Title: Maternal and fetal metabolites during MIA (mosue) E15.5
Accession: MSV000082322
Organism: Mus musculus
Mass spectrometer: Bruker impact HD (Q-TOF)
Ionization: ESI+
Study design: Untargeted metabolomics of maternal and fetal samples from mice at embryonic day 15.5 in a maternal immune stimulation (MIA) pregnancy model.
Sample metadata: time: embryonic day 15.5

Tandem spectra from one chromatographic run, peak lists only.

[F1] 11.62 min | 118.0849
76.927   38 | 118.085   999

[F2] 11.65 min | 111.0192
74.933   118 | 78.998   494 | 79.996   180 | 87.004   253 |
88.002   999 | 88.998   112 | 96.894   123 | 97.009   859 |
98.005   253 | 100.012   735 | 106.015   376 | 109.016   264

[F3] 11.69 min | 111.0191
78.997   139 | 83.994   60 | 84.994   88 | 87.005   153 |
88.002   330 | 89.004   121 | 97.009   999 | 98.004   107 |
99.962   98 | 100.007   93 | 106.013   307 | 111.022   311

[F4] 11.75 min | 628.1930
207.030   170 | 223.063   755 | 224.062   125 | 225.042   341 |
226.050   125 | 227.042   105 | 265.020   102 | 266.994   163 |
281.053   388 | 285.005   277 | 297.082   216 | 299.054   267 |
355.072   555 | 356.065   167 | 359.032   249 | 361.025   114 |
371.057   125 | 371.101   999 | 372.097   293 | 373.097   86 |
445.116   207 | 446.125   135

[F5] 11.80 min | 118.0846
78.933   111 | 100.109   42 | 118.085   999

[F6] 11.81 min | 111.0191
75.948   63 | 77.998   131 | 83.993   267 | 88.002   981 |
88.998   167 | 97.008   999 | 97.997   118 | 99.006   99 |
100.011   827 | 101.009   95 | 106.013   366 | 109.021   384

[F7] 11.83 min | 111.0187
78.997   459 | 79.996   111 | 88.004   999 | 91.006   130 |
97.006   570 | 97.048   126 | 98.011   115 | 100.014   218 |
101.951   67 | 107.017   104 | 109.021   522

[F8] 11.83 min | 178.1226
91.052   87 | 119.047   309 | 123.051   107 | 178.124   999

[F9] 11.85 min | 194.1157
134.057   105 | 135.042   280 | 135.060   92 | 194.116   999

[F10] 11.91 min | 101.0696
79.015   70 | 83.071   60 | 98.005   88 | 99.004   111 |
101.070   999

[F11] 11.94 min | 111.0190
84.945   148 | 88.003   807 | 97.008   562 | 98.006   185 |
98.948   155 | 100.012   999 | 106.013   422 | 109.018   584

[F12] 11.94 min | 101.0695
89.004   101 | 98.006   94 | 101.069   999

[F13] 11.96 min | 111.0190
78.999   685 | 83.997   343 | 88.002   715 | 97.009   999 |
98.003   387 | 98.997   190 | 100.014   175 | 101.009   190 |
106.015   613 | 107.014   372 | 108.019   131 | 109.020   372 |
111.020   219

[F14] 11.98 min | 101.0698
80.995   81 | 88.999   113 | 89.991   93 | 98.005   55 |
101.069   999

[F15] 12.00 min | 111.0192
78.996   250 | 83.996   91 | 88.003   999 | 88.114   95 |
89.000   102 | 93.002   137 | 97.008   482 | 100.009   232 |
107.014   113 | 109.025   267

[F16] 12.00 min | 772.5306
81.069   28 | 124.998   52 | 145.995   30 | 146.981   39 |
163.013   27 | 164.008   69 | 184.073   999 | 185.076   33 |
363.978   27 | 476.320   34 | 478.332   45 | 504.344   68 |
627.530   72 | 629.550   135 | 631.560   60 | 632.565   29 |
730.485   33 | 760.587   36 | 768.594   29 | 769.562   87 |
770.570   177 | 772.531   246

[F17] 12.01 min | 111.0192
78.998   469 | 88.003   889 | 88.995   199 | 97.008   999 |
100.011   546 | 101.037   155 | 104.020   215 | 106.013   210 |
109.017   370

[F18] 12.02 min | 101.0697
97.013   60 | 101.070   999

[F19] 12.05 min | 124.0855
83.070   12 | 115.959   18 | 116.971   28 | 124.085   999

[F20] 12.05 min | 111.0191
78.996   145 | 83.995   113 | 88.004   558 | 97.008   699 |
97.995   89 | 100.011   999 | 106.015   150 | 109.022   413

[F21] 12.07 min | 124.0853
86.920   14 | 124.086   999

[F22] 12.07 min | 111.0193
78.997   229 | 79.996   254 | 83.998   352 | 88.004   999 |
89.001   524 | 97.009   745 | 98.005   262 | 100.012   655 |
100.084   205 | 106.012   835 | 106.043   426 | 106.107   90 |
108.968   221 | 109.018   279

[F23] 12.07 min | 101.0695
75.767   26 | 84.979   38 | 101.069   999

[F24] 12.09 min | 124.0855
123.054   84 | 123.091   228 | 124.038   429 | 124.085   999

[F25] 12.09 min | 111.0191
78.997   611 | 79.996   101 | 88.004   999 | 88.980   101 |
89.001   164 | 97.007   559 | 98.008   306 | 104.965   142 |
106.015   205 | 109.011   78

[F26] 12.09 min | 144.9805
116.973   90 | 121.964   999 | 123.962   73 | 124.963   53 |
131.960   448 | 144.982   797

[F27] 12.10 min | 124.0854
78.031   30 | 80.044   26 | 124.085   999

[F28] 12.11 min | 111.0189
78.997   374 | 88.003   487 | 97.009   999 | 98.004   246 |
100.016   230 | 109.014   128

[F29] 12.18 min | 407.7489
83.086   212 | 142.995   244 | 158.016   236 | 158.963   244 |
165.024   614 | 166.166   205 | 167.036   212 | 173.003   228 |
184.075   268 | 199.970   252 | 210.940   220 | 224.953   228 |
226.914   205 | 235.093   236 | 253.757   252 | 256.016   220 |
257.919   236 | 314.035   283 | 334.177   244 | 337.171   354 |
339.163   999 | 379.709   244

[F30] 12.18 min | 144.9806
104.045   88 | 117.960   60 | 119.979   63 | 121.931   88 |
121.964   999 | 131.927   117 | 131.962   580 | 144.978   249

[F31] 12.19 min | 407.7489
157.120   210 | 165.019   230 | 169.001   189 | 169.967   182 |
181.023   356 | 184.044   224 | 184.074   699 | 185.009   272 |
188.981   363 | 195.068   196 | 198.998   461 | 200.997   196 |
203.018   189 | 203.880   251 | 205.062   196 | 265.053   230 |
268.092   196 | 335.152   587 | 337.167   999 | 339.164   671 |
349.184   189 | 405.249   210

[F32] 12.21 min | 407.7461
118.975   223 | 123.113   223 | 124.999   513 | 140.979   283 |
163.016   236 | 167.035   243 | 168.979   203 | 169.003   270 |
184.072   472 | 184.986   203 | 189.008   580 | 195.035   223 |
225.041   378 | 235.095   216 | 243.045   283 | 337.166   999 |
337.664   209 | 338.174   580 | 339.175   533 | 349.197   263 |
405.208   277 | 407.744   203

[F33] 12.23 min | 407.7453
157.021   188 | 163.016   247 | 168.996   158 | 174.985   163 |
176.990   193 | 184.071   603 | 203.019   311 | 207.060   158 |
215.012   168 | 223.069   193 | 225.039   371 | 241.073   173 |
317.170   252 | 331.196   183 | 333.171   168 | 334.174   247 |
337.166   999 | 338.174   223 | 339.183   183 | 340.164   193 |
347.115   168 | 405.255   257

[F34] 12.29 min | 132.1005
86.094   682 | 88.000   41 | 102.938   61 | 111.016   164 |
121.966   109 | 132.099   999

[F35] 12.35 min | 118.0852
104.935   75 | 118.085   999

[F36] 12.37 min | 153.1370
111.014   70 | 111.090   73 | 125.091   54 | 153.137   999

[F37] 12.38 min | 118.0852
96.043   61 | 103.960   86 | 118.084   999

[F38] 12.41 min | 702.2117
184.073   999 | 223.061   252 | 225.039   104 | 266.998   105 |
281.049   199 | 285.009   81 | 299.067   177 | 337.273   82 |
339.292   82 | 355.068   303 | 356.069   148 | 359.028   126 |
364.262   78 | 371.104   262 | 372.093   96 | 373.098   82 |
429.085   207 | 445.119   140 | 561.525   186 | 563.487   84 |
563.542   114 | 700.523   75

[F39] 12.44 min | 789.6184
86.095   14 | 124.998   26 | 184.072   999 | 185.075   78 |
186.076   18 | 651.531   55 | 652.534   18 | 785.588   49 |
786.599   284 | 787.604   143 | 789.609   17

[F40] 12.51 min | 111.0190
78.999   245 | 88.004   287 | 97.008   999 | 97.998   84 |
102.890   114 | 102.954   63 | 106.012   87

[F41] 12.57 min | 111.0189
78.998   85 | 88.004   999 | 97.008   561 | 100.012   339 |
101.074   48 | 106.013   75 | 107.005   72 | 109.015   238 |
111.021   91

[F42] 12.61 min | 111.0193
83.994   169 | 88.003   366 | 90.920   176 | 90.971   239 |
91.123   162 | 97.007   999 | 98.006   197 | 98.992   211 |
106.014   542 | 109.021   232

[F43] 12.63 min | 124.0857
78.034   6 | 83.064   11 | 107.059   10 | 115.972   12 |
124.086   999

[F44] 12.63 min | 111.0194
78.998   275 | 88.003   999 | 97.012   362 | 97.999   145 |
100.012   343 | 100.994   107 | 106.012   259 | 109.016   118

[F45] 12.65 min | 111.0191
78.999   209 | 79.994   238 | 83.994   276 | 88.004   818 |
94.953   314 | 97.008   999 | 98.003   171 | 100.011   552 |
106.014   847

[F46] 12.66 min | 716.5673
86.095   59 | 87.042   43 | 124.999   49 | 154.101   24 |
184.073   999 | 185.074   61 | 252.270   72 | 264.267   222 |
265.271   58 | 280.261   26 | 282.283   56 | 345.222   25 |
518.482   25 | 520.502   31 | 536.501   69 | 537.539   24 |
573.484   46 | 575.500   35 | 577.518   36 | 698.562   90 |
699.554   39 | 714.492   50

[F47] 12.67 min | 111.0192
78.998   507 | 86.944   223 | 88.003   999 | 89.000   200 |
93.044   177 | 96.871   169 | 97.009   630 | 100.010   200 |
104.984   215 | 107.012   215 | 109.015   215

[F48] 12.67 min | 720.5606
124.996   51 | 184.073   999 | 185.076   59 | 282.284   19 |
313.245   10 | 507.531   11 | 576.506   10 | 577.517   29 |
578.523   15 | 591.380   12 | 664.483   12 | 699.568   19 |
716.553   12 | 717.508   26 | 717.558   10 | 718.542   26 |
720.562   288

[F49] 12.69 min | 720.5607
86.094   13 | 117.090   12 | 124.999   31 | 179.069   11 |
184.072   999 | 185.077   46 | 264.267   15 | 577.521   25 |
700.809   12 | 717.498   15 | 717.544   25 | 718.492   17 |
718.581   16 | 720.558   326

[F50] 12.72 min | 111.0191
83.995   130 | 87.985   149 | 88.002   999 | 89.002   144 |
97.009   490 | 100.012   408 | 106.013   259 | 109.020   139

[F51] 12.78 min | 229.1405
97.103   77 | 108.032   74 | 119.971   55 | 129.971   187 |
130.087   64 | 142.988   61 | 145.954   64 | 148.085   126 |
165.958   49 | 182.874   89 | 186.981   120 | 189.110   129 |
211.120   80 | 229.141   999

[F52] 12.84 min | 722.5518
124.997   59 | 146.980   51 | 184.072   999 | 185.074   46 |
239.231   22 | 264.264   13 | 361.263   13 | 362.238   21 |
363.284   16 | 543.434   25 | 556.529   12 | 557.529   17 |
577.518   35 | 578.522   60 | 579.519   24 | 667.442   31 |
685.430   15 | 719.524   25 | 719.560   37 | 720.462   20 |
720.552   328 | 722.552   661

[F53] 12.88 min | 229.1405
109.100   59 | 119.915   66 | 119.974   125 | 123.077   63 |
130.085   35 | 145.953   164 | 148.085   85 | 175.114   42 |
189.110   50 | 211.121   61 | 229.143   999

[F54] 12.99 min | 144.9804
85.039   56 | 115.964   40 | 116.971   35 | 117.977   28 |
121.965   999 | 127.977   49 | 129.972   37 | 131.959   281 |
132.960   28 | 135.977   88 | 144.981   811

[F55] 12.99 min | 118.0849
95.942   70 | 118.085   999

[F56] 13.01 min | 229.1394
107.057   68 | 141.955   55 | 143.992   55 | 145.953   102 |
183.094   77 | 186.990   93 | 189.114   159 | 190.118   59 |
210.172   52 | 229.140   999

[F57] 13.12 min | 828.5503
86.093   57 | 124.998   61 | 146.980   391 | 163.013   43 |
184.072   188 | 264.269   35 | 305.982   160 | 478.336   32 |
645.484   356 | 646.484   124 | 648.482   38 | 649.520   70 |
650.536   60 | 762.518   33 | 769.480   348 | 770.477   158 |
773.506   55 | 774.504   68 | 825.473   77 | 826.493   106 |
826.548   39 | 828.555   999

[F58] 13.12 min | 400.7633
154.000   70 | 165.001   65 | 184.072   999 | 189.002   78 |
207.021   89 | 258.000   96 | 264.123   89 | 290.113   81 |
295.158   110 | 371.243   425 | 371.749   89 | 372.246   98 |
373.222   89 | 380.251   197 | 380.757   101 | 381.251   99 |
387.746   67 | 389.261   320 | 389.757   251 | 390.258   229 |
390.768   117 | 391.258   110

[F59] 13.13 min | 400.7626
140.981   97 | 167.033   85 | 184.071   999 | 199.933   94 |
210.024   97 | 262.079   94 | 270.015   120 | 293.154   226 |
322.159   87 | 340.190   106 | 371.247   115 | 371.748   99 |
372.244   132 | 380.255   372 | 380.765   85 | 381.243   231 |
381.748   85 | 389.258   742 | 389.754   488 | 390.253   290 |
391.255   210 | 399.203   80

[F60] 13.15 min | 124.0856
83.059   44 | 115.962   16 | 116.970   14 | 124.085   999

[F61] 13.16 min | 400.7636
131.000   111 | 173.024   99 | 184.072   999 | 195.012   104 |
222.044   126 | 236.039   109 | 258.005   175 | 262.067   145 |
278.078   94 | 287.149   96 | 294.167   104 | 371.245   466 |
372.245   567 | 378.751   163 | 380.247   609 | 380.737   99 |
381.256   143 | 381.752   104 | 387.752   155 | 389.253   755 |
389.757   318 | 390.257   597

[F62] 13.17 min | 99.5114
78.997   638 | 88.002   999 | 97.009   999

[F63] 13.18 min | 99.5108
88.003   527 | 97.009   999 | 98.000   83
